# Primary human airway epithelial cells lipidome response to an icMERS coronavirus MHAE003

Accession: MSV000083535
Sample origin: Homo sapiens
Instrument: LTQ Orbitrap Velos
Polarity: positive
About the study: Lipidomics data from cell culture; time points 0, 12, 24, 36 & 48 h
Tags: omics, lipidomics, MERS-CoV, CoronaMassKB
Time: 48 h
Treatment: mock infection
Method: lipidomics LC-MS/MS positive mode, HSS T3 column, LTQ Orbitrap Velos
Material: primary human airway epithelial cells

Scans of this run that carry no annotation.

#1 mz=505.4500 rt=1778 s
281.3079(2737), 281.9641(290),
351.4348(494), 393.4601(10000),
394.1835(710), 487.5945(468)

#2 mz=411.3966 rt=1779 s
139.1451(5464), 140.1857(5029),
151.1546(1421), 153.1905(2012),
154.1510(2656), 155.1973(2581),
217.1706(6533), 287.3072(3401),
289.3428(3987), 327.4071(1340),
350.6924(1367), 354.3869(2014),
355.4374(10000), 368.6608(1504),
370.3871(4919), 379.4609(3247),
382.6658(1697), 397.3557(1974)

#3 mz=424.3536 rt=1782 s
123.1066(441), 153.0286(232),
165.2001(277), 237.2546(674),
266.3191(359), 282.3140(304),
311.2739(280), 323.3679(242),
326.3894(293), 336.3841(277),
360.6580(293), 363.7053(231),
365.3669(359), 366.3992(454),
368.4079(2034), 378.4330(3529),
379.3560(776), 380.4419(287),
388.4192(813), 389.3935(414),
395.4519(209), 405.5001(1918),
406.4675(10000), 407.4013(2096)

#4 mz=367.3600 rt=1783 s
123.1321(9614), 137.1747(3413),
139.1784(2019), 149.1458(2593),
151.1931(10000), 165.1819(5186),
205.2542(1984), 323.6579(4211)

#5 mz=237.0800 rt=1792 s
116.9681(5259), 134.9786(757),
152.9892(207), 195.0362(10000),
237.0835(1315)

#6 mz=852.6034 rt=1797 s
199.1891(6528), 227.2517(10000),
459.3815(484), 487.5347(440),
503.4437(257), 531.6046(307),
834.8690(599), 835.8047(2971)

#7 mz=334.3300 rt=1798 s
151.1768(10000), 153.9748(8384),
163.1579(3696), 165.0150(5972),
169.2211(5146), 170.1914(5029),
175.1711(3843), 196.2522(8408),
221.1765(4622), 236.2939(4397),
260.2060(4470), 315.9042(5488),
318.7494(5137)

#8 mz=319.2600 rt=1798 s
83.0936(394), 121.1224(420),
125.1403(219), 135.0891(3086),
149.1399(1777), 151.1092(2612),
153.1935(467), 163.1817(844),
165.1598(9058), 175.2063(5415),
179.1796(640), 200.2383(202),
217.1993(1561), 243.2727(201),
247.3021(207), 259.2418(232),
263.3099(811), 273.2590(241),
274.0370(267), 277.2618(312),
300.3722(1477), 301.3714(10000),
302.0405(649)

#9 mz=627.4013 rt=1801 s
312.3044(642), 371.3618(737),
376.4527(732), 419.6752(846),
432.4001(722), 454.6637(595),
477.0703(878), 487.4848(799),
496.5817(672), 497.5041(693),
505.7068(682), 507.5871(1187),
515.5518(1197), 525.7021(826),
539.5989(961), 541.9822(1251),
543.1920(671), 551.5779(1502),
553.7978(681), 554.6799(867),
564.7217(1046), 567.7155(1760),
568.7889(1179), 569.6022(4009),
570.6889(1534), 571.5230(2174),
579.7512(692), 581.6661(845),
582.7130(983), 589.5660(736),
591.5441(1496), 593.7041(648),
597.7122(1044), 608.7428(1353),
609.6597(10000), 610.7151(4110)

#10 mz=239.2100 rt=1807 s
85.1094(282), 95.0249(248),
120.9027(371), 125.1676(3008),
154.1605(471), 166.1571(7925),
167.2129(10000), 168.0571(857),
179.1870(2004), 195.2228(1332),
204.0828(521)

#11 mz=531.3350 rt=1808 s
309.1612(1670), 401.1873(335),
418.2926(646), 419.1979(811),
419.2977(251), 441.2554(1071),
443.2343(625), 446.3630(234),
457.2492(269), 475.2610(10000)

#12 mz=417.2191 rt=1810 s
305.1720(418), 319.2043(597),
361.2766(10000), 362.2115(256),
363.2736(1301), 375.3206(1108),
398.4505(280), 399.4117(856)

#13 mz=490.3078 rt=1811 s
371.3121(252), 377.4415(715),
378.4619(707), 399.3888(208),
404.8639(203), 416.4011(634),
427.4606(699), 431.7029(357),
433.4736(339), 434.3537(1189),
444.6954(209), 455.4955(430),
472.4656(10000), 473.4336(1597)

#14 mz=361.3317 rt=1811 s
95.0855(219), 97.1013(473),
101.0598(2554), 109.1015(206),
111.1170(238), 119.0703(1472),
123.1168(251), 137.0807(1652),
251.0468(1191), 263.0467(5068),
305.0935(10000), 307.1089(874),
319.1092(740), 359.2525(267)

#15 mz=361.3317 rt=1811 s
71.0683(244), 89.1058(1070),
101.1150(2505), 103.0727(562),
111.1501(414), 115.1191(339),
119.0967(4443), 137.1215(10000),
141.1481(379), 263.2210(1111),
269.3390(1194), 281.3377(285),
287.3223(1564), 305.1781(7988),
306.1969(629), 307.2477(1068),
313.3789(6416), 313.9907(342),
319.2704(1010), 325.3842(946),
344.3696(364)

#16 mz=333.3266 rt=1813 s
109.1368(10000), 111.1527(2617),
123.1258(9570), 135.0269(4409),
137.1150(5913), 149.1945(4355),
150.0281(801), 151.1962(8013),
165.1734(8228), 189.2141(4338),
219.2322(2286), 221.2766(3547),
225.2099(767), 273.2747(2983),
297.3074(1565), 305.3144(1824)

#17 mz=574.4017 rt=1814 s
123.0644(585), 313.3683(662),
363.3716(779), 419.5021(660),
445.3482(517), 458.3248(724),
461.5028(1967), 462.5543(1616),
473.5274(2706), 474.4692(4014),
475.4807(2600), 485.5766(1572),
487.7029(544), 489.3385(1644),
490.4456(531), 511.4372(2930),
512.4264(515), 513.4349(577),
514.6198(2160), 515.4837(4295),
516.5964(2319), 517.6300(1779),
518.5666(1868), 519.1703(1992),
527.3146(692), 528.5881(1057),
529.5887(1574), 530.5204(786),
537.8169(1189), 538.7935(1399),
541.7385(535), 542.5865(540),
546.4525(853), 555.6125(6619),
556.5911(10000), 557.5324(3133)

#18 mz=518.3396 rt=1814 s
117.0698(428), 361.1562(1367),
417.2186(10000), 473.2815(5840)

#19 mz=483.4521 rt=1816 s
185.2112(1387), 197.1693(1372),
227.2679(2307), 245.2807(1067),
255.3222(5241), 347.3363(1072),
351.4067(1957), 371.2180(968),
384.6778(1201), 398.4191(1561),
399.4028(3058), 419.4329(1175),
421.6965(1032), 422.7358(1762),
425.5158(7932), 426.7916(2739),
428.4959(999), 436.7179(1010),
439.5160(1010), 447.6568(3599),
455.6642(1718), 464.7716(10000),
475.0092(1866)

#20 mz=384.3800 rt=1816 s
95.1169(10000), 123.1069(5997),
163.1845(4271), 177.2010(7771),
178.1933(4976), 215.1874(4352),
217.2465(5413), 253.3177(6833),
323.7948(5040), 337.4046(8424),
341.3885(5740)

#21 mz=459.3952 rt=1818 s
217.1324(224), 237.2315(313),
267.0611(240), 269.0396(348),
273.2352(416), 291.2414(1674),
295.3697(293), 316.3629(248),
321.4006(265), 327.3076(246),
332.3719(473), 333.3351(1181),
337.3138(712), 341.4102(255),
347.3697(473), 370.3320(254),
374.3023(479), 375.4413(327),
385.4397(401), 399.4589(1146),
400.6761(480), 403.3340(6694),
412.4702(316), 414.4370(231),
415.4480(364), 441.4677(10000),
442.4679(4451)

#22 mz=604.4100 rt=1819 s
132.1561(8745), 228.2858(10000),
229.2302(1106), 271.2875(503),
319.3522(423), 341.1974(966),
359.4124(406), 363.0744(832),
363.8899(444), 394.4102(406),
407.0450(526), 441.5231(607),
449.6730(726), 450.7339(408),
491.5718(2788), 492.5391(4744),
499.5423(855), 503.8247(684),
504.7506(856), 506.1173(394),
519.1884(1305), 528.5758(688),
541.6083(720), 543.7092(1287),
544.6396(1411), 545.6828(1084),
546.6063(997), 558.7253(463),
560.2317(583), 568.4587(862),
572.7446(914), 585.6717(1539),
586.6129(5239), 587.6760(2242),
588.6300(567), 595.3682(805)

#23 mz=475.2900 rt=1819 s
417.4493(1664), 418.4188(10000),
419.3838(8018), 420.2271(279),
457.5392(342), 458.5128(419)

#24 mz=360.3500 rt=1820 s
97.0647(1018), 115.0754(4987),
139.9603(715), 157.1891(562),
191.1066(3468), 192.1095(1611),
209.8163(587), 251.0477(876),
263.0472(3176), 296.3292(656),
300.1175(637), 304.0804(1140),
305.0934(10000), 319.1021(877),
329.2359(709), 342.2789(3184)

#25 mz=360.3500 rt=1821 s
115.1315(5869), 127.0672(346),
141.1549(310), 191.2034(1367),
263.2065(1193), 304.2491(519),
305.2738(10000), 306.1204(522),
307.3682(1573), 319.3252(833),
325.3099(210), 341.6883(215),
342.4043(2603)

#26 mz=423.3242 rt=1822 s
123.1269(958), 151.1165(635),
163.1657(587), 255.0283(569),
311.3708(1538), 350.6759(1250),
367.2997(10000), 375.4530(727),
393.6897(1229)

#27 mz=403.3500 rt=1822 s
95.0854(422), 106.1365(274),
122.0955(298), 128.8991(307),
149.0602(474), 165.0925(452),
175.1089(294), 176.1106(345),
283.7847(332), 367.3299(369),
383.3308(395), 384.3301(464),
385.3374(10000), 403.3477(7446)

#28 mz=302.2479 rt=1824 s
133.1701(1660), 136.0877(1874),
139.9614(810), 149.1472(972),
161.2081(2180), 165.1896(731),
172.1023(716), 185.1583(1442),
189.2028(3218), 190.1670(2388),
195.2036(1014), 202.2264(1094),
226.2771(1287), 244.1025(1364),
245.0918(2590), 258.2530(1552),
260.2112(1080), 270.1784(936),
275.3115(2747), 279.2977(2476),
285.2905(10000)

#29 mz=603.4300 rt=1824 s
255.1786(789), 340.8867(1623),
354.4161(538), 359.4180(1039),
362.8242(2553), 385.2077(1988),
392.3526(1035), 407.1228(2611),
429.0554(1072), 451.0268(1456),
463.5505(782), 465.4651(657),
473.3046(1692), 477.4680(1087),
483.5180(669), 487.4404(804),
490.7876(1617), 501.5894(821),
502.7063(752), 504.0954(1682),
515.5881(1055), 518.7736(1551),
529.6602(1014), 541.7123(819),
543.6470(2180), 544.8555(1249),
545.6054(2338), 547.6696(1169),
559.5910(913), 567.7398(1629),
568.5912(920), 571.6584(791),
584.9975(1530), 585.6746(10000),
586.6652(3998)

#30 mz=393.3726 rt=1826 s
95.1020(427), 109.1483(1499),
111.1110(271), 123.1008(916),
137.1220(655), 163.1794(248),
165.2035(797), 167.0661(261),
179.1674(443), 191.2240(864),
193.2195(652), 205.2511(238),
233.2846(906), 249.2677(215),
251.3041(257), 269.3186(283),
281.2955(278), 305.3660(224),
309.3474(334), 323.3364(331),
333.3353(394), 337.3254(1399),
361.4284(215), 375.4525(10000),
376.3423(4773), 376.9466(447)
